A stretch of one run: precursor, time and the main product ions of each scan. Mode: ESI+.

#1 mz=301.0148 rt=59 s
mz[301.0151]=9; mz[294.9078]=2; mz[262.0740]=2; mz[259.9836]=1
mz[247.8771]=2; mz[240.2036]=2; mz[228.0448]=2; mz[227.0383]=4
mz[224.0540]=2; mz[223.0569]=20; mz[222.0582]=14; mz[221.9590]=2
mz[221.0577]=100; mz[211.0520]=2; mz[205.9379]=1; mz[205.0343]=3
mz[204.0251]=2; mz[191.0008]=2; mz[187.0909]=3; mz[187.0275]=3
mz[186.0862]=33; mz[185.0814]=8; mz[183.0158]=2; mz[171.0732]=2
mz[162.0577]=2; mz[159.0730]=2; mz[157.0800]=5; mz[155.0320]=2
mz[149.0102]=1; mz[108.0597]=1

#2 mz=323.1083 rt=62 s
mz[323.1115]=100; mz[321.1784]=6; mz[295.0793]=6; mz[285.1146]=7
mz[275.1530]=8; mz[267.9314]=6; mz[262.1024]=5; mz[261.0505]=5
mz[245.9413]=7; mz[245.0960]=9; mz[243.0373]=5; mz[233.0443]=6
mz[220.0053]=5; mz[217.0981]=6; mz[216.9052]=5; mz[191.0671]=7
mz[177.0885]=6; mz[167.0192]=7; mz[148.9831]=6; mz[107.0716]=11

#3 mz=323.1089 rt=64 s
mz[323.1092]=100; mz[303.0454]=5; mz[297.8477]=12; mz[264.9895]=5
mz[251.0238]=5; mz[250.9342]=10; mz[237.0653]=5; mz[233.0619]=6
mz[219.0188]=7; mz[205.9299]=5; mz[191.2044]=7; mz[161.1311]=7
mz[123.0380]=7; mz[89.0536]=9

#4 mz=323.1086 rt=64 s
mz[323.1071]=100; mz[321.1775]=8; mz[321.0531]=7; mz[313.0906]=5
mz[306.0528]=6; mz[285.9732]=8; mz[257.0307]=6; mz[242.0059]=6
mz[237.0328]=9; mz[222.9660]=8; mz[216.1007]=6; mz[212.9910]=6
mz[191.0536]=8; mz[179.0421]=11; mz[115.0299]=6

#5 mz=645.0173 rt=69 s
mz[645.0164]=100; mz[608.2977]=14; mz[579.8611]=16; mz[579.0424]=12
mz[577.6801]=12; mz[567.9196]=12; mz[553.0870]=14; mz[537.8331]=10
mz[534.0474]=15; mz[520.9083]=18; mz[507.9725]=16; mz[474.9525]=13
mz[460.7971]=15; mz[452.9456]=11; mz[445.9364]=18; mz[425.8651]=10
mz[421.4442]=23; mz[410.9937]=13; mz[405.0142]=15; mz[402.8427]=14
mz[365.1331]=28; mz[347.1378]=16; mz[337.1024]=41; mz[328.0209]=10
mz[315.0047]=11; mz[264.8884]=10; mz[201.0239]=13; mz[194.0643]=24
mz[149.0575]=12; mz[85.0420]=18

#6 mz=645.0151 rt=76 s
mz[645.0208]=100; mz[552.9211]=20; mz[536.9388]=19; mz[536.3761]=18
mz[524.6168]=20; mz[493.8028]=18; mz[492.9117]=17; mz[464.8528]=16
mz[460.0127]=15; mz[455.9790]=17; mz[440.6709]=16; mz[403.0949]=15
mz[383.2189]=24; mz[365.1274]=15; mz[357.0691]=27; mz[356.9712]=19
mz[354.8617]=18; mz[339.0540]=15; mz[337.1123]=31; mz[334.9073]=17
mz[330.9666]=15; mz[330.8415]=18; mz[326.1759]=12; mz[239.0181]=13
mz[221.0075]=13

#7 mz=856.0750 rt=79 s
mz[770.0151]=4; mz[754.9792]=7; mz[747.8514]=4; mz[711.0535]=4
mz[645.0099]=9; mz[644.0127]=73; mz[639.4845]=4; mz[609.8695]=5
mz[602.2642]=6; mz[568.3659]=5; mz[558.9635]=5; mz[542.5440]=4
mz[541.8660]=4; mz[533.9968]=4; mz[520.0527]=4; mz[500.9078]=7
mz[491.8671]=5; mz[489.8419]=5; mz[487.0512]=4; mz[437.0207]=5
mz[433.0741]=5; mz[430.5196]=3; mz[269.8884]=4; mz[267.0167]=5
mz[264.1748]=5; mz[237.0645]=5; mz[236.0630]=12; mz[236.0410]=4
mz[235.0568]=100; mz[235.0293]=7; mz[234.0834]=6; mz[233.0756]=34
mz[233.0450]=4; mz[195.1022]=7; mz[179.0706]=6; mz[130.9281]=4

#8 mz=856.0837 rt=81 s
mz[747.9117]=4; mz[712.0028]=4; mz[707.5358]=7; mz[701.0283]=5
mz[666.0587]=5; mz[660.5956]=4; mz[658.0409]=6; mz[651.9519]=4
mz[647.3111]=5; mz[645.0172]=11; mz[644.1210]=4; mz[644.0127]=37
mz[641.9363]=4; mz[635.9990]=5; mz[632.3921]=5; mz[629.1475]=5
mz[622.0124]=4; mz[621.7748]=5; mz[576.8354]=5; mz[559.4047]=8
mz[558.8666]=4; mz[551.4951]=4; mz[538.9990]=4; mz[529.9872]=6
mz[518.7581]=4; mz[513.8926]=4; mz[473.7034]=4; mz[426.9562]=7
mz[359.3829]=6; mz[236.0619]=12; mz[235.0578]=100; mz[234.9896]=4
mz[234.0886]=10; mz[233.0801]=38; mz[233.0546]=4; mz[231.0512]=8

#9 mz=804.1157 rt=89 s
mz[781.9609]=3; mz[768.0042]=3; mz[739.9619]=2; mz[677.9660]=3
mz[676.0649]=4; mz[647.0773]=4; mz[646.9254]=3; mz[644.0070]=16
mz[639.3618]=3; mz[633.0762]=3; mz[622.0530]=2; mz[622.0020]=2
mz[612.8033]=2; mz[609.8242]=5; mz[599.7991]=2; mz[546.8942]=3
mz[535.9672]=3; mz[529.9417]=3; mz[454.1004]=2; mz[439.8489]=4
mz[401.8375]=2; mz[385.0499]=3; mz[348.1083]=3; mz[185.1022]=3
mz[185.0383]=3; mz[184.9435]=3; mz[184.1015]=17; mz[183.0993]=100
mz[183.0555]=3

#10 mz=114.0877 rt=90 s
mz[114.0877]=100; mz[108.9553]=5; mz[90.9409]=12

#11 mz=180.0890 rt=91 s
mz[180.0866]=100; mz[172.0891]=4; mz[171.0818]=58; mz[169.0478]=5
mz[163.1463]=4; mz[163.0639]=4; mz[162.0837]=5; mz[161.0574]=7
mz[159.9715]=4; mz[157.0198]=4; mz[155.0350]=10; mz[146.9812]=4
mz[143.1063]=8; mz[127.0046]=6; mz[106.9555]=6; mz[105.0328]=4
mz[100.9382]=3; mz[98.1053]=4

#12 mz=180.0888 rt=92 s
mz[180.0885]=97; mz[177.1693]=5; mz[171.0828]=100; mz[170.9580]=4
mz[169.0477]=3; mz[163.0257]=5; mz[162.0785]=8; mz[161.0553]=12
mz[157.9714]=4; mz[155.0396]=9; mz[151.0680]=6; mz[144.1152]=4
mz[144.0601]=5; mz[143.1017]=13; mz[139.9643]=8; mz[133.9719]=4
mz[133.0141]=4; mz[127.0484]=6; mz[125.0931]=11; mz[123.0423]=3
mz[118.9394]=4; mz[118.0459]=4; mz[110.9710]=3; mz[83.0813]=4

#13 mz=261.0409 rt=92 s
mz[261.0405]=8; mz[258.9140]=3; mz[253.0738]=4; mz[251.0332]=9
mz[218.0692]=4; mz[217.0725]=9; mz[217.0524]=4; mz[216.9781]=3
mz[215.9777]=4; mz[215.0955]=4; mz[215.0280]=9; mz[213.9697]=5
mz[203.9856]=8; mz[189.9855]=4; mz[187.9748]=4; mz[180.9815]=5
mz[180.0885]=100; mz[176.9596]=5; mz[171.0821]=44; mz[170.9697]=5
mz[169.9337]=3; mz[162.0753]=7; mz[153.0720]=6; mz[145.9004]=4
mz[144.1086]=6; mz[143.1010]=31; mz[142.9372]=4; mz[132.0969]=8
mz[125.0902]=7; mz[124.0832]=3; mz[86.0873]=5

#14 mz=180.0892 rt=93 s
mz[180.0886]=78; mz[173.8170]=6; mz[173.0461]=3; mz[173.0238]=4
mz[172.0963]=3; mz[171.0837]=100; mz[162.0651]=8; mz[160.0246]=4
mz[157.9740]=4; mz[143.1088]=6; mz[141.0228]=5; mz[138.0184]=4
mz[125.0928]=4; mz[120.9955]=3; mz[105.0238]=6; mz[97.0628]=5

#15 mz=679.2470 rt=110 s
mz[664.7742]=4; mz[637.7664]=7; mz[635.8120]=4; mz[622.0260]=6
mz[597.0845]=4; mz[593.0104]=6; mz[591.9543]=5; mz[584.5031]=4
mz[551.0775]=5; mz[521.0459]=5; mz[487.9584]=7; mz[472.4856]=9
mz[423.0232]=5; mz[420.8975]=4; mz[399.8383]=6; mz[373.0309]=5
mz[372.1165]=6; mz[369.1505]=7; mz[368.3760]=4; mz[366.1357]=26
mz[365.1352]=100; mz[341.9980]=7; mz[338.7134]=5; mz[338.1454]=6
mz[338.1114]=10; mz[338.0006]=4; mz[337.1016]=45; mz[228.9712]=7
mz[213.0282]=8; mz[168.9776]=6

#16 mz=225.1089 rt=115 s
mz[225.1091]=100; mz[213.0264]=8; mz[206.1161]=5; mz[203.0568]=6
mz[200.9748]=9; mz[199.0038]=7; mz[195.0045]=10; mz[193.0359]=5
mz[189.1150]=8; mz[182.9488]=5; mz[181.0929]=10; mz[166.0100]=6
mz[159.9644]=5; mz[153.9483]=7; mz[151.0397]=9; mz[133.0985]=10
mz[117.9757]=8; mz[111.0736]=6; mz[109.0995]=7; mz[105.0301]=6

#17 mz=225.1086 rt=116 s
mz[225.1072]=100; mz[215.0607]=7; mz[209.1542]=8; mz[200.9939]=8
mz[200.9667]=4; mz[196.1467]=7; mz[193.0509]=5; mz[190.9503]=5
mz[184.9678]=8; mz[165.0525]=5; mz[133.0259]=7; mz[123.0441]=5
mz[105.0262]=13; mz[85.0987]=5

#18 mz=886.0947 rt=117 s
mz[870.0566]=5; mz[776.1414]=6; mz[762.2155]=5; mz[740.0908]=7
mz[736.1321]=8; mz[711.8568]=6; mz[709.9692]=5; mz[698.0732]=6
mz[672.4727]=5; mz[671.3344]=5; mz[650.4916]=5; mz[645.0146]=20
mz[644.0128]=42; mz[640.5409]=5; mz[630.5528]=5; mz[623.1793]=5
mz[622.9988]=6; mz[622.0382]=5; mz[614.8442]=5; mz[607.0773]=7
mz[595.0901]=5; mz[585.0818]=7; mz[562.5220]=6; mz[552.9559]=5
mz[527.1133]=7; mz[525.9487]=6; mz[486.9827]=6; mz[476.9946]=5
mz[357.0545]=6; mz[353.3061]=5; mz[289.1220]=7; mz[267.1539]=5
mz[266.0696]=18; mz[265.1420]=9; mz[265.0682]=100; mz[255.1199]=6

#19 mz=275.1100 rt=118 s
mz[275.1081]=100; mz[268.9307]=6; mz[259.1163]=6; mz[251.0852]=5
mz[235.0202]=6; mz[231.9585]=6; mz[229.9376]=5; mz[226.8723]=6
mz[216.9679]=8; mz[215.0738]=9; mz[201.0490]=8; mz[188.9456]=5
mz[169.0724]=6; mz[163.0333]=6; mz[149.0575]=5; mz[149.0047]=8
mz[123.0343]=7; mz[112.9910]=10; mz[105.0258]=7

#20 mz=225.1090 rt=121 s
mz[225.1078]=100; mz[217.0218]=5; mz[212.0405]=5; mz[209.1723]=6
mz[209.1138]=3; mz[207.0917]=4; mz[197.0646]=4; mz[191.1210]=3
mz[182.9834]=3; mz[173.0801]=3; mz[165.0691]=4; mz[151.0736]=3
mz[143.1103]=4; mz[134.9004]=3; mz[130.9613]=3; mz[123.0785]=5
mz[121.0524]=4; mz[113.9597]=5; mz[111.0397]=3; mz[110.0772]=4
mz[105.0327]=3; mz[103.0383]=4

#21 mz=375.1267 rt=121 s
mz[375.1292]=100; mz[365.1089]=4; mz[347.0129]=5; mz[339.0570]=6
mz[333.0521]=4; mz[328.9399]=6; mz[315.1105]=5; mz[314.1397]=6
mz[313.1193]=8; mz[313.0617]=5; mz[303.1236]=8; mz[302.9370]=5
mz[291.0968]=4; mz[274.9901]=5; mz[251.0266]=8; mz[244.0268]=5
mz[240.0974]=6; mz[233.0983]=8; mz[227.9988]=7; mz[211.0732]=9
mz[205.0842]=6; mz[195.1221]=4; mz[193.0504]=9; mz[183.1139]=7
mz[183.0611]=4; mz[165.0535]=4; mz[149.0552]=23; mz[139.0732]=5
mz[137.0205]=5; mz[101.0536]=5; mz[85.0825]=6

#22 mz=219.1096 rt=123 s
mz[219.1095]=100; mz[217.1080]=6; mz[209.0652]=7; mz[208.9719]=4
mz[207.0576]=7; mz[205.0567]=5; mz[204.0580]=11; mz[197.0209]=9
mz[195.9669]=11; mz[195.0493]=8; mz[195.0176]=7; mz[194.9366]=7
mz[189.0520]=6; mz[180.0061]=8; mz[179.0022]=5; mz[177.0018]=7
mz[174.1064]=5; mz[160.9881]=5; mz[147.9810]=6; mz[143.0722]=8
mz[123.1127]=6; mz[109.0760]=9; mz[105.0307]=23; mz[84.9550]=7

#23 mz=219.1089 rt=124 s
mz[219.1111]=100; mz[217.0327]=7; mz[215.0371]=8; mz[213.0606]=8
mz[208.9975]=4; mz[204.0541]=11; mz[201.1592]=4; mz[195.0466]=15
mz[188.0686]=8; mz[178.9961]=5; mz[178.9670]=6; mz[176.1115]=5
mz[175.0316]=5; mz[160.9841]=5; mz[150.0058]=6; mz[149.0983]=6
mz[144.0802]=10; mz[113.9622]=9; mz[105.0291]=15

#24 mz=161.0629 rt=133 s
mz[161.0612]=100; mz[151.0305]=6; mz[150.0465]=5; mz[148.0426]=15
mz[139.0495]=7; mz[133.9781]=4; mz[133.0585]=4; mz[131.9594]=4
mz[113.9509]=4

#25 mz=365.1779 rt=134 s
mz[365.1786]=100; mz[363.2175]=1; mz[363.1649]=2; mz[359.0072]=1
mz[349.1665]=2; mz[348.1712]=9; mz[347.1669]=29; mz[347.1154]=1
mz[327.0969]=2; mz[314.0437]=2; mz[313.1110]=2; mz[310.8531]=3
mz[305.0696]=2; mz[299.0913]=1; mz[283.9729]=2; mz[281.1112]=3
mz[280.0209]=3; mz[277.0808]=3; mz[263.0732]=2; mz[259.0991]=2
mz[249.0737]=2; mz[245.1109]=3; mz[243.1027]=7; mz[221.0627]=3
mz[185.0795]=2; mz[167.0729]=2; mz[137.0580]=5; mz[129.0719]=2
mz[121.0958]=3; mz[90.9654]=2; mz[85.0335]=3

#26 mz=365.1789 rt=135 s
mz[365.1776]=100; mz[363.1544]=3; mz[350.8921]=2; mz[349.1722]=3
mz[348.1565]=5; mz[347.1665]=39; mz[333.0233]=2; mz[331.1282]=4
mz[317.1435]=4; mz[301.0680]=8; mz[300.0345]=3; mz[289.0306]=3
mz[286.0347]=3; mz[281.1201]=3; mz[261.0569]=3; mz[242.0002]=3
mz[241.0585]=3; mz[235.0437]=3; mz[229.0524]=4; mz[225.0018]=3
mz[218.9617]=2; mz[218.0894]=3; mz[215.2096]=3; mz[207.1723]=3
mz[201.1177]=2; mz[194.9657]=3; mz[187.0701]=3; mz[185.0731]=5
mz[178.0598]=4; mz[170.0550]=3; mz[167.0591]=3; mz[160.9933]=2
mz[153.0509]=5; mz[137.0689]=3; mz[123.0763]=4; mz[85.0239]=3

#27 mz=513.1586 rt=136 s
mz[513.1639]=100; mz[511.1443]=7; mz[511.0840]=5; mz[510.2308]=5
mz[478.1363]=9; mz[461.9669]=7; mz[457.1964]=8; mz[451.1566]=15
mz[447.9960]=7; mz[435.0608]=7; mz[419.0975]=5; mz[401.0775]=7
mz[396.0755]=5; mz[369.1076]=5; mz[364.1387]=5; mz[361.0815]=7
mz[342.7191]=5; mz[337.1001]=7; mz[330.1162]=5; mz[312.1705]=5
mz[295.1205]=6; mz[283.1555]=14; mz[280.1225]=7; mz[277.1180]=6
mz[275.0247]=6; mz[273.0616]=5; mz[269.1136]=8; mz[256.0976]=5
mz[252.0766]=5; mz[239.9721]=5; mz[217.0674]=5; mz[207.0591]=5
mz[185.1269]=5; mz[185.0827]=9; mz[177.0540]=5; mz[123.0430]=6

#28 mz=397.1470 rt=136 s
mz[397.1472]=100; mz[395.2173]=4; mz[378.1677]=4; mz[368.2280]=3
mz[356.9989]=5; mz[353.1565]=3; mz[337.1003]=6; mz[317.0356]=3
mz[314.0735]=6; mz[308.0834]=3; mz[300.0584]=3; mz[299.0348]=3
mz[285.0821]=3; mz[285.0583]=3; mz[279.0772]=3; mz[275.1028]=3
mz[253.0939]=3; mz[245.0282]=3; mz[243.0572]=3; mz[237.0289]=3
mz[235.0886]=12; mz[234.0890]=3; mz[229.0537]=3; mz[228.0781]=3
mz[224.0966]=4; mz[223.1055]=3; mz[213.0851]=4; mz[211.0974]=3
mz[209.0740]=6; mz[207.0937]=3; mz[207.0601]=5; mz[197.0190]=3
mz[192.8263]=3; mz[175.0398]=3; mz[172.0499]=3; mz[109.0250]=3

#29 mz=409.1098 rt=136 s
mz[409.1094]=100; mz[402.0093]=4; mz[398.2049]=4; mz[365.1178]=4
mz[346.1433]=8; mz[335.0865]=6; mz[333.0741]=6; mz[321.0184]=7
mz[306.9526]=4; mz[305.0739]=4; mz[301.1071]=4; mz[291.1434]=5
mz[290.9963]=5; mz[283.0312]=5; mz[253.0880]=4; mz[250.0593]=5
mz[246.0461]=9; mz[239.1255]=5; mz[235.0499]=4; mz[233.0720]=6
mz[227.1268]=7; mz[227.0854]=5; mz[215.0335]=7; mz[213.0714]=24
mz[212.1054]=5; mz[211.1286]=4; mz[211.0893]=4; mz[209.0751]=5
mz[185.0803]=5; mz[169.0454]=4; mz[161.0552]=4; mz[153.0556]=5
mz[145.0446]=4; mz[139.0340]=20; mz[99.0376]=4; mz[85.0231]=4

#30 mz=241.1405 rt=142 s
mz[241.1396]=100; mz[239.1282]=6; mz[239.0713]=5; mz[227.0864]=6
mz[223.1093]=9; mz[220.0756]=18; mz[219.0811]=4; mz[207.0539]=4
mz[203.0607]=11; mz[201.0085]=6; mz[196.0894]=4; mz[196.0416]=5
mz[191.0367]=7; mz[182.9064]=5; mz[173.0267]=6; mz[153.0877]=4
mz[152.8937]=6; mz[133.0658]=5; mz[126.0512]=15; mz[123.0751]=6
mz[119.0885]=5; mz[113.0545]=9; mz[105.0297]=5; mz[82.0600]=4

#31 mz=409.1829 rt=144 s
mz[409.1845]=100; mz[407.1888]=72; mz[391.1996]=3; mz[384.0396]=2
mz[378.0988]=1; mz[367.0500]=2; mz[356.8383]=3; mz[349.1819]=3
mz[331.3871]=2; mz[328.0869]=2; mz[322.1338]=2; mz[317.0902]=2
mz[301.1123]=3; mz[298.0954]=2; mz[283.0996]=2; mz[283.0265]=2
mz[275.0940]=2; mz[270.0752]=2; mz[268.0803]=6; mz[261.0693]=2
mz[255.0805]=2; mz[250.0770]=3; mz[249.1149]=3; mz[239.0876]=2
mz[235.0917]=3; mz[229.0690]=2; mz[223.0930]=2; mz[191.0657]=2
mz[188.0655]=1; mz[181.0501]=4; mz[179.0737]=2; mz[166.0599]=2
mz[163.0568]=2; mz[127.0347]=1; mz[124.0374]=2; mz[106.0310]=2

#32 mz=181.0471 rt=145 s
mz[181.0496]=100; mz[167.0639]=4; mz[164.0816]=5; mz[159.9848]=4
mz[159.9564]=6; mz[156.9707]=3; mz[150.0622]=5; mz[145.9888]=5
mz[144.0670]=4; mz[142.0296]=6; mz[141.9512]=7; mz[135.0717]=7
mz[130.0489]=5; mz[125.0561]=6; mz[123.0820]=6; mz[119.0719]=4
mz[113.9607]=10; mz[97.9857]=5; mz[97.9654]=5

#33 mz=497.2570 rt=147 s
mz[497.2586]=100; mz[495.2428]=5; mz[495.1497]=13; mz[482.1797]=4
mz[480.2544]=13; mz[479.2451]=10; mz[453.1831]=3; mz[415.1163]=3
mz[385.1391]=3; mz[343.0911]=6; mz[337.1072]=6; mz[309.9240]=3
mz[304.1047]=4; mz[287.1426]=3; mz[284.1515]=4; mz[283.1514]=16
mz[281.1246]=3; mz[277.0897]=3; mz[271.0280]=5; mz[267.1640]=3
mz[259.0606]=3; mz[254.0721]=3; mz[253.0973]=3; mz[245.0066]=4
mz[233.0712]=5; mz[220.0612]=4; mz[199.0579]=4; mz[193.0901]=4
mz[187.1170]=4; mz[182.0459]=3; mz[181.0471]=10; mz[156.0065]=4
mz[151.0475]=4; mz[132.1076]=3; mz[107.0450]=3; mz[105.0394]=3

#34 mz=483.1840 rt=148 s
mz[483.1829]=100; mz[481.2231]=2; mz[480.6662]=2; mz[480.1805]=1
mz[480.1395]=1; mz[436.1264]=1; mz[399.2111]=1; mz[396.1328]=1
mz[393.0732]=1; mz[385.1217]=1; mz[357.0959]=2; mz[337.1052]=2
mz[322.0074]=1; mz[318.1458]=1; mz[317.0544]=2; mz[309.0885]=1
mz[286.0329]=1; mz[283.1498]=2; mz[283.1268]=1; mz[278.1139]=1
mz[269.0262]=1; mz[267.1537]=1; mz[266.9795]=1; mz[263.0569]=2
mz[253.0109]=1; mz[250.0794]=2; mz[235.1570]=2; mz[225.1044]=1
mz[200.9904]=1; mz[193.0701]=3; mz[180.0107]=1; mz[169.0335]=1
mz[167.0703]=1; mz[135.0389]=1; mz[115.0313]=1; mz[107.0450]=1

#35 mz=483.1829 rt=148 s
mz[483.1838]=100; mz[481.1754]=3; mz[479.6669]=2; mz[463.1644]=3
mz[427.1321]=2; mz[406.1370]=2; mz[400.1212]=3; mz[393.0723]=2
mz[390.1175]=3; mz[371.0975]=2; mz[346.1376]=2; mz[338.1496]=2
mz[337.1075]=3; mz[336.0837]=2; mz[335.0980]=4; mz[325.0922]=2
mz[322.3319]=3; mz[315.1180]=9; mz[310.1783]=2; mz[298.1674]=2
mz[298.1135]=2; mz[297.1139]=5; mz[279.1114]=2; mz[267.1535]=5
mz[267.1298]=2; mz[239.1281]=2; mz[212.0806]=3; mz[211.0734]=2
mz[181.0484]=4; mz[178.9967]=2; mz[160.9969]=3; mz[145.0838]=2
mz[145.0423]=3; mz[137.0851]=3; mz[137.0564]=5; mz[95.0757]=2

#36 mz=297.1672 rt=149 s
mz[297.1633]=100; mz[295.1988]=6; mz[295.1563]=13; mz[295.1163]=4
mz[285.1102]=5; mz[279.1546]=11; mz[274.0381]=5; mz[272.0287]=5
mz[259.0812]=5; mz[254.0845]=5; mz[249.0779]=4; mz[246.1033]=6
mz[242.0979]=13; mz[239.0706]=5; mz[238.1997]=8; mz[238.0906]=5
mz[227.0159]=5; mz[221.1530]=6; mz[219.0994]=4; mz[209.0473]=5
mz[196.0654]=5; mz[193.1356]=5; mz[181.0803]=5; mz[181.0418]=5
mz[175.1010]=5; mz[169.0818]=4; mz[158.1003]=8; mz[157.0932]=5
mz[155.1042]=5; mz[152.1039]=6; mz[149.0522]=4; mz[141.0527]=5
mz[137.0559]=5; mz[102.0864]=5; mz[101.0546]=5; mz[97.0119]=6

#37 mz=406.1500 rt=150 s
mz[406.1500]=100; mz[404.2203]=7; mz[402.2198]=6; mz[386.2220]=8
mz[370.1409]=7; mz[357.1107]=10; mz[333.0753]=7; mz[324.1638]=6
mz[315.0838]=10; mz[308.1947]=6; mz[308.1230]=7; mz[302.1005]=6
mz[298.0808]=7; mz[273.1098]=6; mz[272.1456]=9; mz[268.0809]=25
mz[267.0334]=9; mz[261.0323]=6; mz[258.0589]=6; mz[249.1182]=9
mz[232.1133]=7; mz[229.0598]=6; mz[225.0970]=6; mz[197.0801]=7
mz[193.1668]=7; mz[193.0743]=8; mz[192.0870]=10; mz[190.0199]=6
mz[149.0564]=7; mz[141.0906]=7; mz[124.0339]=11; mz[123.0498]=7
mz[121.0602]=6; mz[110.1000]=7; mz[97.0596]=7; mz[86.0931]=8

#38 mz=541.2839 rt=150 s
mz[541.2831]=100; mz[539.1864]=23; mz[538.1490]=4; mz[524.2772]=6
mz[523.2643]=13; mz[505.2394]=3; mz[502.1120]=3; mz[436.7149]=3
mz[381.1156]=3; mz[357.1210]=3; mz[352.1716]=5; mz[343.1034]=10
mz[338.0997]=7; mz[337.1050]=10; mz[333.2002]=5; mz[329.0769]=4
mz[317.1691]=3; mz[295.0836]=3; mz[293.0987]=3; mz[291.0370]=3
mz[285.1552]=3; mz[284.1542]=3; mz[283.1503]=26; mz[282.1087]=3
mz[281.1342]=14; mz[267.1905]=3; mz[267.1189]=4; mz[250.1201]=3
mz[249.1129]=8; mz[226.1157]=4; mz[225.1024]=5; mz[213.0470]=3
mz[193.0883]=5; mz[181.0475]=11; mz[167.0700]=5; mz[165.0510]=3

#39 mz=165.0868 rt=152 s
mz[165.0849]=100; mz[153.0506]=8; mz[149.0940]=6; mz[140.9813]=6
mz[121.0974]=5; mz[107.0418]=8

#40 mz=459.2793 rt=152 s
mz[459.2850]=54; mz[457.2426]=6; mz[417.2721]=7; mz[382.1443]=9
mz[371.2343]=13; mz[355.2447]=8; mz[347.1414]=7; mz[340.0976]=6
mz[327.2047]=6; mz[327.1777]=6; mz[299.1145]=10; mz[283.1703]=8
mz[279.1429]=8; mz[265.1656]=10; mz[251.1147]=16; mz[249.1193]=15
mz[245.1355]=10; mz[239.1508]=6; mz[233.0602]=6; mz[229.0709]=7
mz[221.1346]=11; mz[195.0967]=6; mz[178.1158]=13; mz[177.1095]=38
mz[173.1011]=7; mz[167.1046]=6; mz[149.0116]=7; mz[140.0768]=8
mz[137.0594]=7; mz[135.0944]=6; mz[135.0413]=7; mz[134.0839]=12
mz[133.0814]=100; mz[121.0974]=7; mz[89.0558]=52; mz[87.0463]=8

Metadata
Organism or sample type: Homo sapiens
Acquired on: maXis
Material: skin
Clinical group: healthy
Data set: DrugMetabolism
Keywords: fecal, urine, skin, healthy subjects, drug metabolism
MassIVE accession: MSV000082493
